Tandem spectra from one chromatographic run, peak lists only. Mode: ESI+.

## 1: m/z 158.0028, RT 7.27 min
(125.0025 | 100), (106.9919 | 44), (97.0076 | 41), (78.9972 | 9), (128.9507 | 8), (146.9613 | 5), (135.9453 | 4), (148.0185 | 3), (153.9560 | 3), (130.0078 | 2),
(125.9609 | 2), (90.9477 | 2), (126.0059 | 2), (158.0030 | 2), (107.9504 | 1), (120.0236 | 1), (88.9685 | 1)

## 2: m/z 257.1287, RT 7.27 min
(257.1286 | 100), (229.1335 | 67), (242.1048 | 49), (229.0976 | 39), (228.0890 | 34), (212.1071 | 20), (230.1372 | 14), (243.1079 | 12), (200.0939 | 12), (201.1385 | 11),
(184.1118 | 10), (241.0969 | 9), (197.0830 | 8), (234.9521 | 6), (214.1101 | 6), (230.1005 | 6), (227.0811 | 6), (201.1015 | 6), (240.1012 | 6), (213.0662 | 5),
(122.0601 | 4), (239.1188 | 4), (212.2011 | 4), (211.0874 | 4), (230.1182 | 3), (187.0865 | 3), (213.1082 | 3), (184.0757 | 3)

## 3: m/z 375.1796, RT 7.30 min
(375.1781 | 100), (357.1687 | 12), (171.1171 | 12), (357.2060 | 11), (283.1701 | 11), (329.1738 | 11), (109.0650 | 9), (131.0856 | 9), (311.1631 | 9), (315.1584 | 8),
(133.1013 | 6), (95.0490 | 5), (157.1012 | 5), (331.1894 | 5), (269.1530 | 5), (285.1828 | 5), (109.1015 | 5), (151.0756 | 5), (95.0857 | 5), (187.1119 | 5),
(145.1015 | 5), (229.1218 | 5), (105.0701 | 5), (316.1582 | 5), (159.0805 | 5), (81.0701 | 4), (161.0962 | 4), (159.1170 | 4)

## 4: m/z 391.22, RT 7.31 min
(149.0235 | 100), (167.0342 | 11), (150.0269 | 9), (375.1819 | 4), (329.1745 | 4), (373.2018 | 4), (107.0852 | 3), (109.0645 | 3), (133.1010 | 3), (357.1689 | 3),
(93.0700 | 3), (135.0805 | 3), (311.1629 | 3), (159.1174 | 3), (373.1620 | 2), (81.0701 | 2), (187.1120 | 2), (229.1210 | 2), (359.1461 | 2), (95.0492 | 1),
(131.0854 | 1), (327.1594 | 1), (123.0802 | 1), (109.1012 | 1), (327.1949 | 1), (149.0968 | 1), (121.0646 | 1), (183.1166 | 1)

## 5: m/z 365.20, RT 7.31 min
(365.1960 | 100), (349.1639 | 56), (347.1860 | 55), (331.1538 | 48), (343.1133 | 45), (329.1737 | 42), (303.1577 | 36), (257.1531 | 35), (301.1795 | 35), (285.1480 | 29),
(161.0963 | 29), (121.1011 | 28), (95.0856 | 27), (119.0857 | 27), (243.1381 | 27), (145.1010 | 27), (123.0804 | 26), (107.0855 | 26), (179.1066 | 25), (185.1326 | 25),
(109.1010 | 25), (159.0807 | 24), (331.1907 | 24), (157.1011 | 23), (147.0801 | 23), (213.1263 | 23), (349.2021 | 22), (319.1896 | 22)

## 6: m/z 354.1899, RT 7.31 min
(319.1534 | 100), (130.0860 | 98), (337.1653 | 91), (121.1012 | 63), (291.1577 | 62), (259.1330 | 60), (133.1013 | 58), (231.1391 | 58), (217.1227 | 49), (107.0856 | 43),
(119.0856 | 43), (93.0700 | 41), (171.1167 | 40), (273.1480 | 39), (95.0857 | 39), (277.1439 | 39), (145.1010 | 39), (109.1010 | 37), (81.0702 | 36), (109.0648 | 35),
(319.1906 | 34), (91.0540 | 33), (273.1798 | 31), (291.1906 | 26), (135.0804 | 23), (245.1537 | 23), (137.0965 | 23), (84.0809 | 22)

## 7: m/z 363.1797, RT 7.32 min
(363.1785 | 100), (345.1696 | 33), (179.1063 | 30), (329.1731 | 28), (347.1853 | 27), (299.1654 | 22), (161.0960 | 21), (271.1689 | 21), (133.1006 | 20), (327.1587 | 18),
(109.0648 | 18), (157.1014 | 15), (257.1539 | 14), (159.1167 | 14), (93.0698 | 14), (168.0656 | 14), (301.1781 | 14), (149.0231 | 14), (119.0855 | 14), (317.1748 | 14),
(285.1487 | 13), (105.0699 | 13), (159.0809 | 13), (123.0804 | 13), (95.0493 | 13), (107.0856 | 13), (253.1592 | 12), (171.1164 | 12)

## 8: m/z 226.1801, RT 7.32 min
(226.1802 | 100), (180.1747 | 70), (163.1482 | 35), (81.0700 | 30), (83.0857 | 28), (95.0856 | 24), (107.0856 | 23), (90.9767 | 22), (121.1012 | 20), (97.1013 | 17),
(93.0699 | 13), (181.1780 | 11), (181.1585 | 10), (198.1853 | 10), (111.0802 | 9), (97.0648 | 9), (208.1696 | 9), (124.1121 | 9), (173.1325 | 8), (162.0074 | 8),
(79.0545 | 7), (84.9599 | 7), (131.0857 | 7), (109.1013 | 7), (184.9698 | 7), (164.1519 | 6), (147.0678 | 6), (114.0916 | 6)

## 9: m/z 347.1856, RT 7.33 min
(347.1840 | 100), (329.1741 | 31), (311.1630 | 15), (283.1693 | 15), (301.1788 | 15), (157.1013 | 13), (107.0854 | 13), (135.0803 | 12), (119.0855 | 12), (171.1168 | 12),
(330.1742 | 12), (105.0699 | 12), (285.1485 | 11), (161.0963 | 11), (201.1275 | 10), (93.0700 | 10), (81.0702 | 10), (147.0805 | 10), (269.1532 | 10), (95.0856 | 9),
(131.0858 | 9), (273.1837 | 9), (329.1380 | 9), (149.0959 | 6), (145.1013 | 6), (109.1012 | 6), (173.1329 | 6), (143.0858 | 6)

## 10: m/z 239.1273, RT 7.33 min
(179.1067 | 100), (105.0334 | 93), (163.0755 | 88), (239.1268 | 39), (107.0854 | 33), (133.1012 | 33), (161.0962 | 31), (135.1168 | 23), (180.1109 | 17), (93.0699 | 14),
(83.0855 | 14), (123.0804 | 13), (109.1012 | 12), (164.0784 | 12), (197.1174 | 12), (137.0961 | 11), (111.0804 | 11), (95.0493 | 11), (151.0756 | 10), (151.1121 | 9),
(106.0368 | 9), (207.1018 | 9), (125.0960 | 8), (198.0010 | 8), (221.1177 | 8), (91.0545 | 8), (108.0890 | 7), (137.0592 | 7)

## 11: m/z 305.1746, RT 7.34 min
(305.1733 | 100), (287.1635 | 40), (259.1701 | 29), (109.0650 | 23), (107.0857 | 23), (173.1324 | 21), (171.1169 | 20), (245.1535 | 18), (219.1751 | 18), (263.1628 | 17),
(241.1584 | 16), (185.1329 | 16), (119.0857 | 16), (227.1432 | 15), (145.0648 | 15), (157.1014 | 15), (159.1169 | 15), (93.0700 | 14), (185.0963 | 14), (145.1009 | 14),
(201.1276 | 14), (81.0702 | 14), (131.0858 | 14), (95.0856 | 14), (135.0804 | 13), (269.1527 | 13), (109.1014 | 13), (160.0884 | 8)

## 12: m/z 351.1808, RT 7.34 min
(351.1780 | 100), (317.1749 | 48), (333.1693 | 48), (335.1860 | 46), (335.1478 | 43), (287.1626 | 43), (107.0857 | 38), (123.0806 | 33), (189.1278 | 33), (119.0856 | 32),
(271.1691 | 32), (315.1573 | 32), (171.1169 | 32), (317.1381 | 30), (203.1065 | 30), (157.1016 | 28), (201.1273 | 28), (145.1012 | 28), (334.1704 | 27), (135.1167 | 26),
(189.0908 | 26), (95.0857 | 26), (269.1537 | 26), (185.1327 | 26), (163.1115 | 26), (289.1425 | 26), (93.0700 | 26), (161.0963 | 26)

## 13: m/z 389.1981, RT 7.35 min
(389.1939 | 100), (109.0650 | 11), (371.1849 | 11), (157.1009 | 11), (133.1013 | 11), (95.0856 | 10), (325.1803 | 10), (372.1851 | 10), (349.1632 | 9), (121.1012 | 9),
(119.0856 | 9), (193.0858 | 8), (187.1128 | 7), (175.0754 | 6), (159.1165 | 5), (283.1683 | 5), (81.0700 | 5), (211.1124 | 5), (145.1014 | 5), (121.0648 | 5),
(345.2072 | 4), (109.1015 | 4), (105.0699 | 4), (107.0852 | 4), (297.1502 | 4), (135.0806 | 4), (373.1637 | 4), (343.1898 | 4)

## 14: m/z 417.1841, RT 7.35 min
(417.1842 | 100), (357.2054 | 20), (95.0857 | 17), (93.0701 | 17), (107.0857 | 16), (95.0491 | 16), (135.0803 | 16), (109.0652 | 13), (121.1011 | 9), (145.1010 | 9),
(399.1768 | 9), (123.0804 | 8), (175.0754 | 8), (133.1014 | 8), (211.1120 | 8), (161.0966 | 7), (119.0856 | 7), (131.0855 | 7), (121.0647 | 7), (203.1059 | 7),
(81.0702 | 7), (99.0444 | 7), (137.0594 | 7), (159.1166 | 7), (311.1648 | 7), (157.1010 | 7), (97.0648 | 7), (201.0904 | 7)

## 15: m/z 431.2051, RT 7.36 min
(431.2101 | 100), (109.1012 | 23), (105.0699 | 20), (107.0857 | 19), (119.0855 | 18), (83.0493 | 12), (391.1735 | 11), (157.1004 | 11), (187.1115 | 11), (95.0492 | 11),
(147.0807 | 10), (413.1962 | 10), (81.0701 | 10), (203.1066 | 9), (135.0802 | 9), (385.2025 | 9), (95.0855 | 9), (227.1066 | 8), (123.0809 | 8), (229.1228 | 8),
(175.0759 | 8), (123.1166 | 8), (163.0749 | 8), (149.0968 | 8), (121.1013 | 8), (111.0804 | 7), (399.1798 | 7), (109.0650 | 7)

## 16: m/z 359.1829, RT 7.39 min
(359.1836 | 100), (109.0649 | 9), (119.0855 | 9), (173.0955 | 8), (341.1739 | 7), (232.1070 | 7), (123.0806 | 7), (319.1519 | 7), (209.1167 | 6), (313.1803 | 4),
(147.0806 | 4), (157.1009 | 4), (133.1009 | 4), (95.0853 | 4), (251.1272 | 3), (253.1584 | 3), (295.1678 | 3), (341.1357 | 3), (171.1170 | 3), (267.1397 | 3),
(95.0495 | 3), (121.1016 | 3), (297.1716 | 3), (342.2086 | 3), (159.1173 | 3), (183.1162 | 3), (161.0956 | 3), (93.0699 | 3)

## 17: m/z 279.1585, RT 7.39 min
(279.1577 | 100), (149.0235 | 18), (261.1475 | 18), (99.0442 | 17), (153.0544 | 14), (233.1542 | 13), (237.1483 | 13), (179.1063 | 13), (173.1323 | 11), (107.0853 | 11),
(133.1013 | 11), (219.1382 | 10), (149.0960 | 10), (135.0804 | 9), (81.0699 | 9), (205.1227 | 8), (145.1014 | 8), (177.0910 | 8), (247.9564 | 8), (201.1273 | 8),
(131.0854 | 5), (247.1336 | 5), (126.0220 | 5), (109.0651 | 5), (95.0854 | 5), (109.1013 | 5), (135.1168 | 5), (119.0856 | 5)

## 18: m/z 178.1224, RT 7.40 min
(178.1226 | 100), (119.0491 | 48), (91.0542 | 17), (120.0525 | 5), (121.0648 | 5), (133.1010 | 2), (119.0856 | 2), (161.0961 | 2), (105.0704 | 2), (88.0217 | 1),
(92.0576 | 1), (128.9506 | 1), (109.0647 | 1), (93.0700 | 1), (146.9615 | 1)

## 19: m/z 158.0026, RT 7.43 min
(125.0025 | 100), (106.9920 | 46), (97.0076 | 42), (78.9972 | 10), (128.9507 | 8), (146.9613 | 5), (135.9453 | 4), (153.9559 | 3), (148.0185 | 3), (126.0060 | 2),
(158.0030 | 2), (90.9477 | 2), (130.0080 | 2), (125.9612 | 2), (88.9686 | 1), (120.0236 | 1), (107.9505 | 1)

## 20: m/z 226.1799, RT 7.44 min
(226.1802 | 100), (180.1746 | 69), (163.1481 | 32), (81.0700 | 25), (83.0856 | 23), (95.0855 | 22), (107.0855 | 18), (97.1012 | 16), (121.1011 | 16), (181.1779 | 12),
(181.1586 | 12), (93.0699 | 11), (198.1850 | 11), (208.1695 | 9), (173.1325 | 9), (124.1120 | 8), (111.0804 | 7), (97.0648 | 7), (100.0757 | 6), (79.0544 | 5),
(90.9767 | 5), (109.1012 | 5), (138.1276 | 5), (164.1515 | 5), (114.0913 | 5), (110.0965 | 5), (135.1167 | 5), (125.0961 | 4)

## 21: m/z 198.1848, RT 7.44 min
(125.0025 | 100), (158.0030 | 50), (106.9920 | 49), (176.0134 | 30), (97.0076 | 14), (174.9852 | 6), (100.0757 | 4), (78.9972 | 4), (148.0185 | 3), (83.0858 | 3),
(130.0078 | 2), (163.1485 | 2), (198.1854 | 2), (107.0856 | 2), (135.1168 | 2), (126.9553 | 2), (121.1011 | 1), (181.1584 | 1), (97.1013 | 1), (81.0702 | 1),
(97.0649 | 1)

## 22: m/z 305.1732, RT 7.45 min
(305.1737 | 100), (287.1632 | 30), (259.1700 | 21), (157.1017 | 17), (119.0856 | 17), (227.1431 | 16), (133.1014 | 15), (107.0856 | 15), (273.1104 | 15), (185.1324 | 14),
(245.1540 | 13), (109.0649 | 13), (173.1326 | 13), (159.1168 | 13), (151.0756 | 13), (171.1163 | 13), (95.0856 | 13), (121.1011 | 13), (241.1591 | 12), (145.1010 | 12),
(161.0961 | 11), (269.1538 | 11), (199.1117 | 11), (287.1299 | 8), (217.1225 | 7), (131.0853 | 7), (259.1329 | 7), (289.1426 | 7)

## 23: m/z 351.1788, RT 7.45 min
(351.1786 | 100), (335.1851 | 49), (317.1752 | 47), (333.1687 | 40), (315.1587 | 39), (145.1013 | 35), (287.1633 | 34), (121.1012 | 31), (107.0856 | 30), (317.1385 | 30),
(175.1112 | 29), (119.0856 | 29), (289.1789 | 29), (233.1170 | 28), (173.0962 | 28), (271.1690 | 27), (95.0855 | 27), (123.0805 | 27), (133.1012 | 27), (109.0647 | 26),
(149.0962 | 26), (161.0960 | 26), (305.1734 | 25), (335.1485 | 25), (81.0702 | 25), (97.0649 | 24), (163.1119 | 24), (93.0698 | 24)

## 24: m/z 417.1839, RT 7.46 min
(417.1842 | 100), (95.0853 | 13), (93.0699 | 13), (357.2051 | 12), (399.1784 | 12), (95.0491 | 8), (109.0648 | 8), (355.1895 | 8), (107.0854 | 8), (385.1619 | 7),
(157.1013 | 7), (119.0854 | 7), (177.0904 | 7), (377.1951 | 7), (111.0807 | 7), (149.0959 | 7), (121.1012 | 7), (133.1016 | 6), (109.1009 | 6), (227.1442 | 6),
(169.1007 | 6), (121.0647 | 6), (145.1012 | 6), (159.0810 | 6), (163.0758 | 5), (97.0649 | 5), (99.0440 | 5), (185.0955 | 5)

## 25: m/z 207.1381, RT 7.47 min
(84.9598 | 100), (143.9969 | 39), (102.9703 | 19), (184.9693 | 19), (125.9862 | 18), (207.1384 | 7), (120.9809 | 6), (149.0600 | 6), (174.9852 | 5), (151.0754 | 4),
(162.0074 | 4), (165.1138 | 3), (147.1171 | 2), (190.0845 | 2), (165.1275 | 2), (167.0126 | 2), (109.0650 | 1), (189.1277 | 1), (166.0976 | 1), (149.0963 | 1),
(95.0493 | 1)

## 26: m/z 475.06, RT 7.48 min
(253.1046 | 100), (475.0538 | 21), (254.1078 | 15), (348.1524 | 11), (153.0528 | 10), (269.0983 | 8), (452.0556 | 7), (123.0805 | 5), (217.0837 | 4), (105.0699 | 4),
(347.1447 | 4), (107.0854 | 3), (145.1017 | 2), (135.0801 | 2), (408.0650 | 2), (161.0959 | 2), (211.0938 | 2), (81.0701 | 2), (159.1167 | 2), (185.1322 | 2),
(347.1838 | 2), (147.0804 | 2), (95.0491 | 2), (121.1012 | 2), (185.0963 | 2), (109.0647 | 2), (121.0646 | 2), (111.0804 | 2)

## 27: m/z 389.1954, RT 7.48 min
(389.1941 | 100), (325.1799 | 11), (371.1852 | 10), (107.0855 | 10), (81.0700 | 9), (327.1584 | 6), (173.1328 | 5), (133.1011 | 5), (217.0868 | 5), (95.0493 | 5),
(343.1895 | 5), (149.0963 | 5), (93.0702 | 5), (171.1173 | 5), (355.1529 | 5), (327.1927 | 5), (157.1016 | 5), (145.1015 | 5), (344.1903 | 4), (109.0651 | 4),
(197.1322 | 4), (159.1169 | 4), (217.1228 | 4), (147.0804 | 4), (357.1676 | 4), (123.0808 | 4), (283.1685 | 4), (329.1747 | 4)

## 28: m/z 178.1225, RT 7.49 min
(178.1226 | 100), (119.0492 | 45), (91.0542 | 16), (121.0648 | 16), (120.0524 | 4), (133.1011 | 3), (161.0959 | 3), (119.0855 | 2), (143.0856 | 2), (93.0698 | 2),
(107.0854 | 2), (136.1123 | 1), (109.0649 | 1), (128.9507 | 1), (105.0700 | 1), (92.0576 | 1), (88.0216 | 1), (137.0962 | 1), (133.0647 | 1), (146.9614 | 1)

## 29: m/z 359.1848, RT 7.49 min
(359.1829 | 100), (341.1743 | 4), (171.1165 | 3), (119.0857 | 3), (95.0857 | 2), (105.0699 | 2), (109.0649 | 2), (93.0701 | 2), (225.1278 | 2), (313.1795 | 2),
(319.1526 | 2), (99.0441 | 2), (342.1765 | 2), (314.1805 | 2), (149.0957 | 1), (157.1015 | 1), (95.0493 | 1), (189.0901 | 1), (133.1014 | 1), (131.0850 | 1),
(159.0819 | 1), (125.0965 | 1), (173.0965 | 1), (315.1586 | 1), (313.1432 | 1), (137.0591 | 1), (191.1062 | 1), (319.1888 | 1)

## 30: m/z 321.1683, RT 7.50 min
(321.1681 | 100), (303.1584 | 28), (275.1632 | 19), (159.1169 | 15), (304.1611 | 14), (257.1529 | 14), (173.1326 | 14), (133.1014 | 14), (145.1011 | 13), (305.1733 | 13),
(197.1324 | 13), (109.1012 | 12), (287.1636 | 11), (173.0963 | 11), (93.0699 | 11), (121.1010 | 11), (201.1270 | 11), (149.0961 | 10), (161.0962 | 10), (243.1373 | 10),
(203.1066 | 10), (147.0807 | 10), (83.0492 | 10), (175.1121 | 10), (303.1949 | 10), (119.0859 | 10), (261.1488 | 10), (107.0862 | 8)

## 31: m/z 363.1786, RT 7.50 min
(363.1781 | 100), (345.1699 | 31), (347.1852 | 24), (299.1630 | 18), (285.1475 | 18), (317.1749 | 17), (329.1742 | 17), (107.0854 | 16), (327.1575 | 16), (159.1167 | 14),
(93.0698 | 14), (257.1531 | 14), (283.1693 | 14), (171.1167 | 14), (121.1012 | 13), (133.1011 | 13), (173.1320 | 13), (119.0856 | 13), (145.1012 | 12), (109.1013 | 12),
(303.1584 | 12), (301.1797 | 12), (173.0960 | 12), (95.0856 | 12), (271.1693 | 11), (90.9767 | 11), (161.0959 | 11), (211.1120 | 10)

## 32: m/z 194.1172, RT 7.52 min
(194.1175 | 100), (135.0440 | 54), (136.0474 | 6), (107.0490 | 5), (149.0961 | 3), (177.0909 | 2), (135.0803 | 2), (121.1012 | 1), (135.1166 | 1), (107.0856 | 1),
(79.0545 | 1), (170.9733 | 1), (93.0700 | 1), (91.0541 | 1), (119.0856 | 1), (89.0599 | 1), (153.0909 | 1), (177.1273 | 1)

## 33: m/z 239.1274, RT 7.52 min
(105.0335 | 100), (163.0754 | 93), (83.0857 | 22), (239.1263 | 21), (164.0785 | 16), (179.1068 | 14), (197.1176 | 12), (107.0858 | 12), (111.0804 | 12), (181.0858 | 11),
(125.0962 | 10), (109.1011 | 10), (151.1119 | 9), (95.0856 | 8), (153.0911 | 8), (161.0963 | 8), (106.0368 | 8), (123.0807 | 8), (123.1167 | 8), (93.0701 | 7),
(113.0233 | 7), (121.1013 | 7), (139.0750 | 7), (95.0488 | 5), (119.0856 | 4), (109.0648 | 4), (89.0599 | 4), (79.0544 | 4)

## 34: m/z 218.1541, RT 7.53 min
(218.1540 | 100), (91.0542 | 31), (145.1008 | 15), (105.0698 | 12), (159.1167 | 7), (143.0854 | 6), (173.0960 | 6), (119.0855 | 5), (201.0912 | 5), (187.1116 | 5),
(159.0802 | 5), (146.0601 | 5), (131.0853 | 4), (117.0699 | 4), (172.9521 | 4), (169.1004 | 4), (173.1331 | 4), (126.0911 | 4), (177.0909 | 4), (145.0650 | 2),
(114.0911 | 2), (177.1284 | 2), (191.0231 | 2), (176.1060 | 2), (161.0962 | 2), (201.1281 | 2), (191.1060 | 2), (149.0964 | 2)

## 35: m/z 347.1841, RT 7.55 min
(347.1837 | 100), (173.1174 | 64), (109.1014 | 31), (329.1745 | 26), (155.1070 | 24), (283.1686 | 20), (277.2176 | 20), (95.0858 | 17), (107.0857 | 17), (121.1012 | 15),
(301.1798 | 14), (105.0699 | 14), (159.1168 | 14), (93.0701 | 14), (81.0701 | 13), (157.1007 | 13), (109.0651 | 12), (195.1377 | 12), (133.1014 | 12), (269.1526 | 11),
(119.0857 | 11), (97.0648 | 11), (189.1122 | 11), (149.1326 | 11), (137.0966 | 11), (135.1169 | 11), (171.1174 | 11), (287.1633 | 11)

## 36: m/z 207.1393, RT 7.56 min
(84.9598 | 100), (143.9969 | 38), (102.9703 | 18), (184.9693 | 17), (125.9862 | 17), (120.9809 | 6), (149.0600 | 5), (174.9850 | 4), (207.1388 | 4), (162.0075 | 4),
(109.0649 | 3), (165.1134 | 3), (189.1274 | 2), (111.0805 | 2), (165.1275 | 2), (149.0963 | 2), (147.1168 | 2), (167.0127 | 1), (119.0855 | 1), (107.0855 | 1),
(85.0285 | 1), (105.0701 | 1), (95.0492 | 1), (123.0805 | 1), (161.0964 | 1)

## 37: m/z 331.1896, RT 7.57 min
(331.1894 | 100), (313.1790 | 32), (285.1842 | 20), (95.0856 | 19), (313.1422 | 19), (314.1795 | 17), (119.0854 | 15), (107.0855 | 15), (109.0649 | 9), (267.1744 | 9),
(159.1168 | 9), (225.1281 | 9), (147.0802 | 8), (199.1485 | 8), (109.1009 | 8), (133.1011 | 8), (285.1511 | 7), (171.1163 | 7), (149.0963 | 7), (95.0490 | 7),
(157.1019 | 7), (111.0805 | 7), (243.1382 | 7), (121.1009 | 7), (183.1172 | 6), (159.0806 | 6), (187.1118 | 6), (239.1789 | 6)

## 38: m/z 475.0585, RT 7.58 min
(253.1045 | 100), (254.1080 | 16), (475.0559 | 14), (452.0558 | 4), (348.1516 | 4), (347.1454 | 2), (211.0947 | 2), (109.0647 | 2), (95.0490 | 2), (229.1224 | 2),
(121.1011 | 2)

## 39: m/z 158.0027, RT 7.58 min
(125.0026 | 100), (106.9920 | 43), (97.0077 | 42), (78.9972 | 9), (128.9507 | 8), (146.9614 | 6), (135.9453 | 4), (148.0187 | 3), (153.9559 | 3), (130.0079 | 2),
(125.9609 | 2), (90.9478 | 2), (158.0031 | 2), (126.0061 | 1), (120.0236 | 1), (107.9504 | 1), (90.9767 | 1), (88.9685 | 1)

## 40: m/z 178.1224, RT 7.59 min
(178.1227 | 100), (119.0492 | 49), (91.0543 | 16), (120.0526 | 5), (133.1012 | 3), (161.0965 | 2), (119.0857 | 2), (107.0855 | 1), (92.0576 | 1), (105.0700 | 1),
(88.0217 | 1), (137.0594 | 1), (128.9509 | 1), (121.1011 | 1), (151.1118 | 1), (146.9615 | 1)

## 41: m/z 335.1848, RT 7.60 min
(335.1833 | 100), (107.0853 | 35), (317.1747 | 34), (95.0855 | 30), (121.1012 | 30), (109.1012 | 26), (177.1635 | 24), (319.1538 | 22), (145.1012 | 22), (133.1012 | 20),
(93.0699 | 20), (81.0701 | 18), (109.0648 | 18), (271.1694 | 18), (173.1331 | 17), (289.1800 | 17), (149.0963 | 16), (119.0857 | 16), (215.1432 | 15), (135.1168 | 15),
(161.0960 | 15), (171.1171 | 15), (189.1274 | 14), (135.0803 | 14), (147.1170 | 14), (173.0958 | 14), (197.1320 | 14), (97.0652 | 14)

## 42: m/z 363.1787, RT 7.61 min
(363.1780 | 100), (345.1691 | 31), (329.1737 | 27), (347.1863 | 26), (119.0854 | 21), (149.0235 | 20), (301.1797 | 19), (317.1762 | 17), (327.1589 | 16), (107.0856 | 15),
(187.1118 | 15), (159.1169 | 15), (299.1640 | 15), (109.1010 | 15), (133.1014 | 14), (171.1174 | 14), (243.1389 | 13), (161.0963 | 13), (109.0649 | 13), (239.1429 | 13),
(81.0701 | 12), (285.1491 | 12), (157.1012 | 12), (281.1532 | 12), (197.1321 | 12), (303.1576 | 12), (93.0699 | 12), (90.9765 | 12)

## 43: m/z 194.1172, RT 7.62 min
(194.1176 | 100), (135.0440 | 56), (136.0474 | 7), (149.0962 | 6), (107.0491 | 4), (177.0912 | 3), (135.0800 | 2), (135.1169 | 2), (119.0856 | 2), (91.0541 | 1),
(121.1014 | 1), (107.0855 | 1), (153.0912 | 1), (93.0700 | 1), (121.0651 | 1), (95.0492 | 1), (109.9591 | 1)

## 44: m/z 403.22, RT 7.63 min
(385.2011 | 100), (109.0648 | 53), (371.1860 | 51), (145.1012 | 50), (149.0961 | 50), (121.1011 | 49), (123.0805 | 49), (215.1068 | 49), (199.1118 | 46), (177.0911 | 45),
(386.2027 | 43), (147.0805 | 42), (107.0855 | 41), (171.1170 | 41), (385.1604 | 40), (339.1956 | 39), (105.0699 | 38), (119.0856 | 38), (363.1802 | 38), (135.0805 | 38),
(159.1169 | 38), (208.0975 | 37), (339.1578 | 37), (91.0541 | 37), (157.1013 | 37), (359.1848 | 36), (185.1324 | 35), (95.0856 | 35)

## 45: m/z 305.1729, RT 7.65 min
(305.1714 | 100), (287.1626 | 14), (245.1531 | 7), (259.1681 | 7), (159.1166 | 7), (119.0851 | 6), (107.0851 | 6), (171.1168 | 6), (157.1008 | 6), (201.1262 | 6),
(173.1317 | 6), (109.1011 | 6), (145.1008 | 6), (175.1117 | 5), (227.1430 | 5), (133.1010 | 5), (151.0752 | 3), (241.1579 | 3), (185.1324 | 3), (199.1471 | 3),
(135.0799 | 3), (161.0959 | 3), (81.0700 | 3), (199.1118 | 3), (217.1222 | 3), (287.1294 | 3), (159.0807 | 3), (173.0958 | 3)

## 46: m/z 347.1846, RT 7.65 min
(347.1841 | 100), (329.1743 | 35), (107.0854 | 23), (301.1790 | 22), (109.1013 | 21), (330.1762 | 18), (119.0853 | 16), (121.1009 | 16), (95.0858 | 15), (171.1163 | 15),
(133.1009 | 14), (105.0698 | 14), (135.0801 | 14), (283.1682 | 13), (302.1794 | 13), (145.1011 | 13), (81.0701 | 12), (311.1643 | 11), (287.1597 | 10), (329.2092 | 10),
(109.0648 | 8), (199.1116 | 8), (217.1214 | 7), (135.1171 | 7), (229.1226 | 7), (187.1115 | 7), (159.1171 | 7), (269.1536 | 7)

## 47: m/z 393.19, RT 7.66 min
(393.1866 | 100), (265.1393 | 41), (331.1902 | 33), (375.1803 | 30), (359.1856 | 27), (377.1986 | 27), (349.2029 | 27), (123.0806 | 25), (119.0856 | 25), (377.1594 | 24),
(109.0650 | 22), (376.1827 | 22), (109.1014 | 22), (95.0854 | 21), (161.0962 | 21), (313.1790 | 19), (331.1562 | 18), (121.1009 | 18), (135.0806 | 14), (107.0855 | 13),
(171.1171 | 13), (183.1168 | 13), (359.1460 | 13), (105.0701 | 13), (313.1430 | 13), (121.0649 | 13), (157.1015 | 12), (197.1324 | 12)

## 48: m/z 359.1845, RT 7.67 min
(359.1837 | 100), (341.1751 | 14), (133.1011 | 12), (121.1014 | 12), (81.0700 | 7), (173.0963 | 7), (299.1628 | 6), (109.0649 | 6), (313.1789 | 6), (107.0858 | 6),
(189.0910 | 6), (95.0855 | 6), (319.1526 | 6), (157.1008 | 6), (93.0697 | 5), (135.0810 | 5), (105.0700 | 5), (342.1747 | 5), (185.1330 | 4), (177.0909 | 4),
(143.0856 | 4), (175.1119 | 4), (111.0445 | 4), (83.0492 | 4), (314.1764 | 4), (271.1673 | 4), (185.0957 | 4), (314.1399 | 4)

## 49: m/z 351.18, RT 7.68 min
(351.1773 | 100), (121.0650 | 77), (109.0647 | 55), (123.0804 | 54), (335.1819 | 52), (335.1511 | 50), (317.1744 | 44), (333.1688 | 42), (107.0857 | 41), (289.1794 | 41),
(81.0702 | 41), (291.1578 | 41), (119.0856 | 40), (315.1581 | 39), (121.1012 | 38), (287.1641 | 37), (137.0962 | 37), (157.1015 | 37), (171.1166 | 36), (133.1013 | 36),
(95.0855 | 34), (231.1371 | 34), (145.1015 | 34), (189.1273 | 33), (299.1627 | 31), (245.1537 | 30), (311.0996 | 30), (271.1689 | 30)

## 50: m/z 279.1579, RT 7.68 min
(279.1567 | 100), (261.1481 | 62), (149.0237 | 39), (159.1162 | 25), (119.0851 | 24), (107.0854 | 23), (163.0748 | 22), (145.1010 | 22), (83.0493 | 20), (201.1271 | 13),
(81.0699 | 13), (233.1543 | 13), (109.0646 | 12), (133.1009 | 12), (163.1118 | 12), (109.1011 | 12), (173.1321 | 12), (135.0801 | 12), (95.0854 | 12), (149.0962 | 12),
(105.0696 | 11), (177.1276 | 11), (161.0957 | 11), (99.0440 | 11), (243.1371 | 11), (219.1382 | 11), (177.0910 | 11), (187.1120 | 11)

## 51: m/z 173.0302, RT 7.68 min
(150.0143 | 100), (122.0193 | 59), (132.0036 | 22), (99.0033 | 11), (151.0182 | 4), (173.0303 | 3), (97.0074 | 2), (100.1123 | 2), (104.0086 | 2), (123.0228 | 2),
(145.0353 | 1), (128.1431 | 1), (145.1012 | 1)

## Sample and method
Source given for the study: environmental samples
Acquired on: Q Exactive
Preparation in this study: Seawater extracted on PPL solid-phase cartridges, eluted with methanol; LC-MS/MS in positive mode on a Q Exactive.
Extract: PPL solid-phase extraction
Method: positive mode
Material: seawater dissolved organic matter
Project: Marine DOM Hawaii K-Bay Survey
MassIVE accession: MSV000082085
